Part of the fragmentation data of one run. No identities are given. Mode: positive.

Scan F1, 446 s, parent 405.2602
149.055/5 | 159.062/7 | 164.981/8 | 171.117/8 | 174.109/10
232.127/12 | 240.953/6 | 279.061/8 | 286.924/9 | 345.208/5
372.046/10 | 375.094/10 | 387.034/7 | 391.176/8 | 402.734/11
403.244/6 | 403.284/12 | 405.264/100

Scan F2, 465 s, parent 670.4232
139.075/1 | 152.121/2 | 155.065/3 | 169.089/1 | 180.066/2
188.065/2 | 199.097/2 | 227.127/1 | 232.086/2 | 234.189/3
293.071/1 | 331.171/3 | 351.931/1 | 419.223/2 | 435.216/2
466.929/1 | 499.237/2 | 513.016/1 | 561.395/2 | 577.620/1
590.107/2 | 597.327/5 | 621.230/3 | 649.434/3 | 667.440/2
667.476/3 | 670.423/100

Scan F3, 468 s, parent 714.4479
105.044/2 | 137.059/2 | 150.100/2 | 155.070/3 | 164.926/2
165.095/2 | 188.072/2 | 199.094/9 | 211.972/2 | 221.136/2
243.117/2 | 259.206/2 | 266.197/2 | 271.151/2 | 273.128/2
287.150/6 | 299.056/2 | 321.067/2 | 321.224/2 | 331.179/2
349.199/2 | 400.122/2 | 435.217/3 | 463.251/3 | 479.253/3
562.810/2 | 592.229/2 | 596.753/2 | 601.310/3 | 641.360/5
642.352/2 | 655.313/2 | 710.482/3 | 710.831/2 | 711.502/5
714.448/100

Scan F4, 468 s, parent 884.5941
89.056/14 | 119.084/6 | 121.101/5 | 133.085/13 | 134.057/7
151.010/5 | 175.105/8 | 177.108/6 | 190.893/5 | 191.084/5
221.134/6 | 233.185/6 | 247.204/7 | 277.215/18 | 279.234/5
316.096/6 | 316.171/7 | 333.207/5 | 365.277/5 | 431.229/6
441.279/5 | 453.302/5 | 464.105/5 | 519.089/5 | 529.297/5
530.986/5 | 554.034/5 | 567.322/8 | 627.293/7 | 657.467/5
686.849/8 | 778.068/5 | 852.340/5 | 867.503/8 | 867.557/22
884.591/100

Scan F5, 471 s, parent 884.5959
89.058/13 | 123.042/6 | 133.087/13 | 135.085/8 | 171.064/10
175.097/7 | 213.159/7 | 216.158/9 | 229.142/6 | 233.191/27
236.925/8 | 240.108/8 | 243.113/9 | 248.179/7 | 259.215/8
275.201/18 | 277.214/11 | 298.157/9 | 301.175/8 | 303.231/8
331.135/9 | 362.212/10 | 376.881/8 | 378.977/7 | 413.118/7
500.290/8 | 515.300/7 | 605.047/7 | 605.668/13 | 631.037/6
673.154/7 | 700.171/6 | 710.186/8 | 775.011/11 | 867.595/12
884.593/100

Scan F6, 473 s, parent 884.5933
87.041/13 | 120.073/10 | 121.065/9 | 133.087/8 | 147.084/9
149.099/9 | 149.128/8 | 227.127/9 | 233.192/21 | 245.146/9
277.211/24 | 300.043/9 | 331.209/9 | 333.049/9 | 361.216/8
365.097/8 | 383.989/9 | 419.224/10 | 425.334/9 | 432.799/9
455.314/8 | 467.479/9 | 476.254/8 | 527.840/9 | 629.525/9
673.145/14 | 681.331/9 | 787.377/10 | 795.234/8 | 817.339/9
836.782/9 | 841.135/12 | 866.286/13 | 867.582/9 | 881.415/10
884.598/100

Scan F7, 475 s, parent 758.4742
90.063/2 | 151.087/4 | 159.083/3 | 165.093/2 | 199.102/3
200.098/2 | 213.114/2 | 243.117/4 | 244.086/2 | 250.833/2
259.110/2 | 261.124/3 | 278.223/2 | 281.071/2 | 287.162/3
329.192/2 | 360.038/2 | 367.263/2 | 403.228/2 | 419.214/2
421.270/2 | 427.302/2 | 435.223/3 | 474.776/3 | 507.299/2
523.269/3 | 591.091/2 | 685.375/4 | 707.467/2 | 714.444/2
738.375/3 | 742.660/3 | 754.532/7 | 755.529/5 | 756.517/2
758.474/100

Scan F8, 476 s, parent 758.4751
141.048/2 | 155.061/2 | 167.111/2 | 199.090/2 | 219.173/2
262.109/3 | 271.139/2 | 273.064/2 | 275.106/2 | 305.148/2
331.172/2 | 355.282/2 | 365.109/2 | 375.263/2 | 389.207/2
391.197/2 | 409.730/2 | 420.883/2 | 443.135/2 | 449.225/2
481.229/2 | 510.469/2 | 523.279/3 | 563.384/2 | 606.202/2
633.378/2 | 636.967/2 | 685.365/5 | 686.390/2 | 703.245/2
719.264/2 | 721.373/2 | 754.552/5 | 755.515/4 | 756.424/2
758.473/100

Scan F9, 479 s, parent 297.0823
77.006/19 | 152.061/18 | 163.966/16 | 176.935/15 | 187.112/13
206.055/34 | 207.036/16 | 208.996/13 | 223.002/14 | 225.054/40
227.022/36 | 228.997/24 | 233.069/12 | 254.998/10 | 266.992/39
267.013/46 | 281.051/27 | 282.053/31 | 283.030/100 | 283.066/16
285.043/18

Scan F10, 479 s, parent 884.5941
87.047/15 | 113.059/6 | 121.070/8 | 147.078/9 | 149.095/8
166.031/8 | 177.113/11 | 193.126/7 | 210.123/6 | 218.996/7
233.187/8 | 234.201/6 | 241.191/6 | 277.216/11 | 287.146/6
297.035/6 | 300.963/7 | 306.111/8 | 323.190/8 | 331.217/7
337.215/8 | 375.184/6 | 485.300/6 | 600.219/6 | 617.362/6
618.257/6 | 686.186/7 | 705.319/7 | 705.365/6 | 755.428/6
805.321/7 | 840.109/7 | 841.800/6 | 867.550/8 | 868.558/9
884.583/100

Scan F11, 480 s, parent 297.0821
106.049/27 | 125.987/61 | 153.060/86 | 164.977/36 | 190.114/98
196.968/75 | 207.127/41 | 232.912/41 | 248.981/50 | 249.027/45
250.065/39 | 256.988/45 | 260.074/64 | 266.993/73 | 275.189/36
281.047/80 | 282.077/43 | 283.000/55 | 283.041/100

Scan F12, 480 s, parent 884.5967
89.060/8 | 113.133/5 | 131.073/5 | 134.084/5 | 137.097/6
147.068/12 | 166.092/7 | 168.981/6 | 189.149/6 | 232.176/5
233.208/7 | 234.195/5 | 269.126/6 | 276.117/7 | 285.169/8
287.147/6 | 321.204/7 | 321.237/6 | 333.250/6 | 357.068/9
521.232/7 | 527.280/5 | 533.365/5 | 544.671/10 | 549.126/8
622.153/7 | 663.432/7 | 669.145/6 | 698.075/6 | 723.429/8
731.439/8 | 755.463/5 | 822.977/7 | 867.563/15 | 872.407/6
884.593/100

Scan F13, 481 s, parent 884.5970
87.037/7 | 89.058/6 | 121.069/14 | 133.085/20 | 136.933/9
147.077/8 | 149.086/5 | 180.092/6 | 201.012/6 | 209.116/6
221.142/8 | 233.195/13 | 233.224/7 | 234.188/14 | 260.125/6
277.213/9 | 279.077/9 | 287.144/8 | 303.132/9 | 330.034/6
333.135/6 | 365.246/7 | 461.882/6 | 496.955/7 | 560.784/6
594.931/6 | 608.181/6 | 636.998/6 | 656.305/6 | 674.291/10
810.885/7 | 823.239/6 | 864.468/6 | 867.576/15 | 882.507/9
884.588/100

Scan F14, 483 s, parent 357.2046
79.058/5 | 95.047/10 | 107.078/9 | 113.135/7 | 133.085/7
137.097/7 | 144.070/9 | 164.942/8 | 165.092/5 | 227.124/18
241.836/7 | 252.002/14 | 257.214/6 | 287.981/8 | 302.222/7
303.077/10 | 308.988/11 | 309.093/13 | 333.176/8 | 334.231/17
335.249/7 | 355.276/8 | 357.205/100

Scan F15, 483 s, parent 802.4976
133.092/7 | 175.096/6 | 182.104/4 | 199.092/15 | 232.093/7
232.190/5 | 244.124/4 | 258.137/4 | 265.163/4 | 273.088/6
277.124/6 | 284.045/5 | 300.896/4 | 303.154/7 | 304.135/4
315.181/9 | 317.087/5 | 335.863/5 | 367.078/5 | 393.205/5
403.002/4 | 484.321/4 | 503.446/5 | 507.272/5 | 551.303/6
551.342/6 | 618.797/5 | 625.484/5 | 660.017/5 | 744.375/5
765.040/5 | 796.513/4 | 798.550/14 | 799.545/7 | 800.569/6
802.500/100

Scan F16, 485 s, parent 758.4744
134.093/3 | 135.087/5 | 171.063/4 | 179.043/4 | 185.080/5
199.089/5 | 200.098/4 | 202.082/5 | 215.098/4 | 219.080/4
229.108/4 | 232.099/3 | 243.126/5 | 253.092/4 | 256.906/4
302.183/6 | 347.176/6 | 376.198/3 | 377.260/4 | 385.237/6
391.198/3 | 419.215/6 | 425.259/3 | 435.236/4 | 447.863/4
451.199/4 | 479.257/6 | 507.270/10 | 523.275/3 | 538.915/3
565.393/5 | 701.047/4 | 737.499/4 | 754.538/11 | 755.533/7
758.473/100

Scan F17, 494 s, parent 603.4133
89.063/20 | 121.064/27 | 133.086/31 | 134.089/10 | 150.069/11
173.096/9 | 177.113/32 | 207.106/11 | 230.034/14 | 233.007/10
233.198/11 | 237.145/9 | 239.145/11 | 250.100/12 | 257.192/13
277.217/39 | 278.247/11 | 301.895/15 | 317.933/9 | 323.142/15
323.737/9 | 332.867/11 | 356.041/9 | 363.246/11 | 373.224/12
409.296/11 | 440.811/10 | 452.879/12 | 491.197/12 | 491.286/25
559.393/10 | 570.778/14 | 571.337/19 | 600.465/11 | 601.360/11
603.419/100

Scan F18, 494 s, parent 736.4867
89.062/12 | 117.056/9 | 121.053/5 | 129.069/6 | 133.084/29
135.111/5 | 142.914/5 | 150.067/6 | 165.091/6 | 209.111/5
211.135/14 | 221.137/17 | 233.192/27 | 240.927/6 | 243.053/5
261.215/7 | 264.868/5 | 275.169/9 | 277.222/12 | 304.221/6
307.141/8 | 307.179/11 | 311.105/6 | 311.168/5 | 313.265/8
321.246/10 | 327.209/10 | 340.960/6 | 357.246/7 | 435.106/5
441.718/9 | 488.219/6 | 531.795/6 | 564.418/5 | 720.501/6
736.492/100

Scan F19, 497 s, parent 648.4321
90.064/4 | 121.064/6 | 131.072/8 | 133.084/9 | 134.090/3
135.077/4 | 141.018/3 | 147.077/6 | 149.093/8 | 161.080/6
165.090/12 | 177.112/9 | 199.125/5 | 205.107/4 | 222.142/5
233.188/11 | 234.189/3 | 259.201/5 | 277.216/25 | 278.220/7
309.186/4 | 318.851/5 | 321.238/6 | 322.251/3 | 327.203/5
356.935/4 | 361.136/4 | 365.257/4 | 412.242/4 | 492.313/4
535.298/4 | 595.403/3 | 603.411/3 | 635.397/3 | 645.222/3
648.430/100

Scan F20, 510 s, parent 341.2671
121.065/4 | 163.029/2 | 169.099/3 | 204.085/4 | 233.074/5
268.954/2 | 297.141/2 | 304.067/2 | 327.217/3 | 339.163/2
341.266/100

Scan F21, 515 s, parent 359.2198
122.064/7 | 125.986/5 | 133.091/5 | 163.978/7 | 221.150/7
227.115/7 | 228.135/6 | 261.160/5 | 269.104/7 | 288.938/11
290.940/9 | 298.910/3 | 314.983/3 | 316.171/6 | 350.218/5
356.658/7 | 357.203/8 | 357.251/4 | 359.220/100

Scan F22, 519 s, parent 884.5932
87.049/11 | 89.060/28 | 92.054/10 | 115.025/12 | 119.043/8
121.066/19 | 172.111/9 | 177.120/8 | 207.088/12 | 221.143/10
222.056/11 | 222.091/9 | 233.192/23 | 234.195/9 | 251.093/19
259.131/10 | 273.192/12 | 277.212/19 | 309.205/8 | 327.232/8
338.843/7 | 353.210/8 | 445.823/7 | 483.193/9 | 497.344/9
568.297/7 | 575.142/8 | 579.279/11 | 612.344/9 | 688.324/11
770.883/7 | 790.493/7 | 864.594/9 | 867.533/8 | 867.586/9
884.595/100

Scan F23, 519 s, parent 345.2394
81.033/8 | 112.086/10 | 158.051/4 | 177.111/7 | 187.151/8
277.095/10 | 279.090/7 | 294.140/5 | 327.197/3 | 342.989/8
343.198/35 | 343.688/20 | 345.239/100

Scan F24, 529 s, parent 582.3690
209.146/2 | 232.132/3 | 235.133/3 | 239.234/2 | 243.114/3
271.143/4 | 357.716/2 | 368.187/3 | 389.122/2 | 389.188/2
417.198/2 | 418.176/3 | 419.182/5 | 419.222/3 | 432.239/2
433.233/6 | 447.245/2 | 448.234/3 | 459.212/6 | 509.279/4
517.247/3 | 534.777/2 | 535.272/67 | 536.230/3 | 536.271/34
536.330/2 | 537.275/15 | 541.979/2 | 547.332/2 | 551.529/2
574.871/3 | 579.310/2 | 579.420/6 | 580.256/4 | 580.322/3
582.369/100

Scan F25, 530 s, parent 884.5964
89.061/28 | 119.047/9 | 131.068/10 | 133.088/10 | 157.079/10
229.131/8 | 233.193/15 | 261.131/9 | 269.025/8 | 277.203/22
338.973/10 | 351.176/12 | 441.257/8 | 455.114/10 | 477.287/7
493.251/11 | 508.379/8 | 581.200/8 | 608.276/10 | 628.465/7
639.337/7 | 640.232/20 | 675.183/9 | 694.404/9 | 718.203/8
721.892/11 | 728.406/7 | 735.536/11 | 750.288/8 | 763.185/12
770.396/8 | 865.555/12 | 867.587/26 | 880.510/8 | 880.814/10
884.589/100

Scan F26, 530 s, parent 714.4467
117.070/2 | 128.046/3 | 131.974/2 | 133.089/4 | 141.050/3
166.101/2 | 171.064/4 | 183.102/3 | 199.092/3 | 207.105/3
218.080/4 | 232.180/2 | 234.203/2 | 234.983/4 | 246.100/4
266.178/3 | 273.133/3 | 277.223/5 | 285.096/2 | 375.195/5
391.160/3 | 391.195/5 | 426.065/3 | 507.292/2 | 560.994/2
565.234/2 | 606.128/2 | 641.353/5 | 659.185/3 | 693.478/4
710.425/2 | 710.499/5 | 711.507/6 | 712.509/3 | 712.797/3
714.452/100

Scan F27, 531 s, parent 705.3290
89.059/14 | 121.076/4 | 123.078/4 | 133.086/29 | 147.082/13
163.074/4 | 165.089/4 | 177.110/10 | 191.108/5 | 233.188/30
277.217/14 | 419.163/4 | 433.209/5 | 447.215/6 | 448.217/5
459.182/4 | 473.159/4 | 475.211/13 | 476.212/5 | 522.233/6
535.235/17 | 536.227/5 | 548.248/5 | 549.248/5 | 550.265/4
579.325/7 | 580.277/4 | 581.287/4 | 608.266/100 | 608.440/5
609.270/46 | 610.269/15 | 691.461/30 | 692.453/10 | 703.476/4
705.328/9

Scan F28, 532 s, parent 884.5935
113.131/6 | 131.068/8 | 147.078/17 | 165.090/9 | 178.123/8
182.070/7 | 194.124/7 | 204.127/8 | 265.157/7 | 277.215/35
279.154/6 | 313.252/9 | 369.200/12 | 520.199/10 | 535.278/7
559.893/9 | 567.280/7 | 583.131/7 | 602.137/8 | 722.229/9
745.008/7 | 756.257/7 | 790.869/8 | 805.358/10 | 814.286/7
821.293/6 | 845.376/6 | 845.494/15 | 846.243/7 | 862.739/9
864.094/8 | 867.600/9 | 868.570/22 | 869.598/12 | 878.243/11
884.593/100

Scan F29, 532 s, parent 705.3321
89.059/21 | 90.067/4 | 107.073/6 | 117.076/6 | 121.065/8
133.086/17 | 150.070/5 | 165.093/7 | 177.107/5 | 211.129/6
233.189/27 | 234.190/5 | 255.158/5 | 259.211/5 | 277.217/30
321.245/7 | 433.154/4 | 447.220/10 | 447.255/4 | 463.202/4
475.207/11 | 476.211/10 | 535.227/21 | 536.228/8 | 549.252/5
563.408/5 | 565.239/4 | 579.336/6 | 607.257/7 | 608.266/100
609.270/37 | 610.256/6 | 611.265/7 | 637.411/4 | 691.466/28
692.471/18

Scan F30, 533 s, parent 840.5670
89.062/9 | 119.090/8 | 127.041/6 | 133.090/7 | 147.084/5
165.082/4 | 177.110/8 | 177.128/6 | 191.103/6 | 209.111/8
231.176/4 | 254.145/6 | 259.202/7 | 261.179/4 | 275.190/4
277.144/4 | 277.216/13 | 282.900/5 | 303.241/6 | 387.287/5
419.222/5 | 431.051/4 | 431.083/7 | 449.131/5 | 455.338/5
456.836/4 | 535.258/6 | 542.118/5 | 718.036/4 | 745.347/7
759.719/7 | 773.420/6 | 823.548/11 | 824.531/12 | 826.203/4
840.565/100

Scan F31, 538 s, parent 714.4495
93.070/3 | 131.003/3 | 131.064/4 | 148.990/2 | 150.102/3
155.069/2 | 165.090/3 | 169.073/3 | 171.062/6 | 185.083/2
199.088/2 | 215.081/2 | 217.092/4 | 257.122/2 | 287.155/3
331.181/3 | 375.197/4 | 392.181/2 | 402.179/4 | 414.276/2
451.215/3 | 479.253/2 | 507.275/3 | 535.246/4 | 575.197/2
595.238/2 | 622.274/9 | 637.003/4 | 642.351/3 | 685.138/3
685.407/3 | 710.513/5 | 710.897/3 | 711.390/3 | 711.508/8
714.449/100

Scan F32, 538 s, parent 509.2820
99.043/6 | 117.091/6 | 133.089/9 | 141.908/3 | 177.116/5
199.093/6 | 210.955/6 | 242.845/5 | 264.897/5 | 291.204/5
357.209/5 | 367.179/6 | 370.849/5 | 373.221/5 | 376.180/5
388.053/5 | 409.177/4 | 410.139/3 | 437.242/6 | 439.409/5
441.735/7 | 445.234/9 | 453.226/4 | 453.785/6 | 475.261/6
477.335/5 | 480.034/6 | 481.152/3 | 484.164/9 | 505.441/3
506.264/5 | 507.298/24 | 509.283/100

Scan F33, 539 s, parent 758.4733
89.054/3 | 120.092/3 | 133.088/3 | 155.069/5 | 171.067/3
179.104/4 | 197.006/3 | 199.095/9 | 228.074/3 | 228.144/3
229.104/4 | 233.190/3 | 234.189/4 | 287.144/9 | 331.190/3
347.165/3 | 388.938/4 | 409.210/3 | 420.219/3 | 420.867/3
436.229/3 | 476.986/3 | 479.249/6 | 523.275/4 | 531.263/4
638.246/3 | 685.366/5 | 685.401/3 | 719.272/3 | 734.246/3
737.178/3 | 754.512/7 | 754.587/3 | 755.519/5 | 756.480/3
758.477/100

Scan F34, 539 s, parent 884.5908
87.044/6 | 89.059/9 | 115.053/5 | 121.067/9 | 133.084/14
165.092/4 | 177.122/6 | 199.077/6 | 209.121/5 | 230.160/10
233.191/13 | 261.227/5 | 265.163/10 | 277.209/5 | 327.097/4
397.241/5 | 419.246/6 | 435.123/6 | 482.123/5 | 530.234/8
562.246/5 | 564.217/8 | 619.634/5 | 655.351/6 | 687.237/6
713.447/5 | 741.800/5 | 749.003/7 | 752.153/4 | 812.898/5
865.402/4 | 867.578/8 | 867.725/5 | 869.549/10 | 881.529/7
884.595/100

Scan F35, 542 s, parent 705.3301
89.060/36 | 121.063/19 | 125.104/6 | 133.086/31 | 135.080/7
147.080/6 | 163.105/9 | 165.096/6 | 173.147/7 | 177.113/21
233.189/28 | 259.209/6 | 277.219/26 | 309.231/5 | 327.199/6
426.136/5 | 448.211/11 | 461.200/8 | 473.191/6 | 475.212/19
476.212/6 | 491.198/5 | 521.256/5 | 533.210/9 | 535.234/13
536.226/6 | 549.242/10 | 579.332/7 | 608.262/100 | 609.264/52
610.267/18 | 611.294/9 | 680.240/6 | 691.467/36 | 692.396/6
692.466/18

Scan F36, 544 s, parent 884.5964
91.053/6 | 105.068/7 | 113.058/6 | 121.062/8 | 131.070/5
133.087/22 | 151.067/5 | 165.092/14 | 216.096/6 | 233.186/11
247.224/5 | 277.210/19 | 279.147/5 | 363.259/6 | 380.851/5
412.846/8 | 432.968/8 | 456.939/5 | 507.285/5 | 574.710/4
576.185/5 | 615.297/6 | 663.915/5 | 671.930/4 | 688.056/5
708.710/5 | 758.972/5 | 767.225/5 | 776.934/5 | 793.840/7
831.166/5 | 867.468/5 | 867.603/6 | 868.570/8 | 870.451/6
884.594/100

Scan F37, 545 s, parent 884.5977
103.053/8 | 117.103/11 | 121.064/8 | 133.090/6 | 135.115/7
149.101/9 | 175.093/10 | 202.112/11 | 229.152/9 | 233.191/39
234.201/7 | 271.146/8 | 275.185/7 | 277.215/7 | 278.209/11
293.206/7 | 321.242/8 | 382.431/8 | 384.097/6 | 404.891/8
419.220/8 | 439.876/6 | 569.769/13 | 573.384/12 | 608.493/8
684.373/8 | 693.288/7 | 720.304/15 | 766.495/9 | 808.405/7
837.274/12 | 849.544/7 | 867.554/10 | 868.576/10 | 882.487/10
884.597/100

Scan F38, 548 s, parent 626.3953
89.059/2 | 134.098/2 | 135.049/2 | 140.076/2 | 171.064/7
188.049/2 | 199.098/5 | 215.133/2 | 216.066/2 | 235.150/2
236.990/4 | 244.123/2 | 259.108/3 | 278.913/2 | 285.272/3
288.915/2 | 295.699/4 | 303.145/4 | 310.917/2 | 311.691/3
323.149/2 | 331.172/2 | 347.168/7 | 360.959/2 | 391.203/3
476.225/2 | 551.255/3 | 553.208/5 | 553.289/2 | 554.319/2
595.242/2 | 623.293/4 | 623.381/2 | 623.430/3 | 624.765/2
626.394/100

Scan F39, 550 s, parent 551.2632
168.185/3 | 213.038/3 | 251.175/4 | 294.115/4 | 349.171/3
391.195/4 | 394.215/3 | 405.207/5 | 406.214/3 | 407.218/4
421.251/4 | 433.230/7 | 434.214/3 | 445.204/3 | 447.215/9
448.225/4 | 461.194/9 | 461.237/6 | 462.228/6 | 463.212/4
477.217/3 | 478.218/3 | 494.263/3 | 508.247/5 | 521.247/10
521.285/5 | 522.234/6 | 533.252/5 | 533.296/5 | 536.236/3
537.501/3 | 549.248/100 | 551.268/71

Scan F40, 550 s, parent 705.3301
89.063/18 | 121.063/19 | 133.090/36 | 147.080/15 | 177.113/9
183.088/7 | 191.107/13 | 204.147/10 | 233.192/20 | 237.160/7
239.163/8 | 277.174/9 | 277.217/47 | 278.221/7 | 283.123/9
297.176/7 | 305.133/9 | 321.253/8 | 420.232/8 | 447.217/7
448.215/7 | 475.208/24 | 476.223/9 | 523.392/8 | 534.221/10
535.235/12 | 548.242/10 | 576.227/8 | 579.346/10 | 607.258/9
608.262/100 | 609.266/32 | 610.267/22 | 691.394/8 | 691.461/65
692.458/27

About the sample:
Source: Citrus sinensis
Mass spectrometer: maXis 4G
Run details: material: leaf; extract: ethanol (100%)
Data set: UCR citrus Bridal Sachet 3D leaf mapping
